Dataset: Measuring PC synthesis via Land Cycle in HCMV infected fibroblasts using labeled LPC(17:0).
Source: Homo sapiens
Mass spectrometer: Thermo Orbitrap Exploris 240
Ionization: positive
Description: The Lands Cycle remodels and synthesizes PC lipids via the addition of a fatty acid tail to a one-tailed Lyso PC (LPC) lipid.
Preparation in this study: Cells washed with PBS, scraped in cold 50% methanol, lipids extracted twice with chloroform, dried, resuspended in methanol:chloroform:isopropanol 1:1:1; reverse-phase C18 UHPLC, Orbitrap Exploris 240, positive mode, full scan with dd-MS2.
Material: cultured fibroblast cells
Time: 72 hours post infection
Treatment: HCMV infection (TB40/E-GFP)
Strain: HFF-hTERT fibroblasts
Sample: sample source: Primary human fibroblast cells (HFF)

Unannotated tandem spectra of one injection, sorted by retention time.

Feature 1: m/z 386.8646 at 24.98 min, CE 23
(68.5709 97) | (150.2940 100)

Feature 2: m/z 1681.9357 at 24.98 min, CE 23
(170.7296 78) | (172.1582 86) | (179.8631 86) | (201.5075 84) | (217.0793 90) | (264.1028 83) | (547.6957 85) | (597.7735 91) | (612.2142 100) | (773.8703 97) | (839.9088 93) | (849.5493 90) | (1056.0836 85)

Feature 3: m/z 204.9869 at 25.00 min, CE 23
(52.0559 13) | (58.0664 12) | (88.9781 14) | (124.9139 15) | (130.1522 14) | (140.9015 12) | (204.9870 100)

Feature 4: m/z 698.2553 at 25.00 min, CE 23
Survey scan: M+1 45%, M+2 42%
(108.0153 41) | (144.1774 48) | (147.8395 46) | (172.0513 40) | (221.0852 54) | (239.0954 87) | (254.3092 44) | (295.1036 100) | (369.1231 82) | (483.1899 42) | (506.0117 43) | (546.1209 44)

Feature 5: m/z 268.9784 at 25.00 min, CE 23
(66.8199 100) | (67.7291 86) | (86.8615 84) | (150.9479 87) | (168.0877 93) | (169.1409 86) | (187.7210 85)

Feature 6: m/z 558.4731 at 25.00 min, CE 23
(84.1136 96) | (97.0806 76) | (337.1946 100) | (421.0954 84) | (552.2646 86)

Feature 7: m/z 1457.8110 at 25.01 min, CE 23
(187.1602 78) | (203.9139 73) | (311.6988 77) | (426.7861 74) | (690.5195 78) | (766.0427 90) | (1036.5278 84) | (1389.1056 100)

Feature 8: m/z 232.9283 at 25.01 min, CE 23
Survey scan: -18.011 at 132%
(52.6563 86) | (68.3355 81) | (88.1581 100) | (103.9904 91) | (128.5926 90) | (188.9481 83)

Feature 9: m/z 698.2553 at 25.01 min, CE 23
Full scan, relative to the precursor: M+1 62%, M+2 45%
(99.9017 94) | (108.8851 100) | (431.9096 97) | (605.3831 100)

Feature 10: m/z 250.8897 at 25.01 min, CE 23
(56.9377 55) | (135.0804 100) | (198.0260 55) | (215.0166 56) | (228.9391 78)

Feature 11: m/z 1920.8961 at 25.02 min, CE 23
(167.6530 95) | (178.4116 92) | (281.4283 89) | (583.9788 88) | (822.4592 78) | (1026.9009 100) | (1205.3748 91) | (1804.7699 95)

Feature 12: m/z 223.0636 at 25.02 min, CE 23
(110.1073 16) | (192.8945 15) | (193.9152 14) | (203.8960 18) | (223.0634 100)
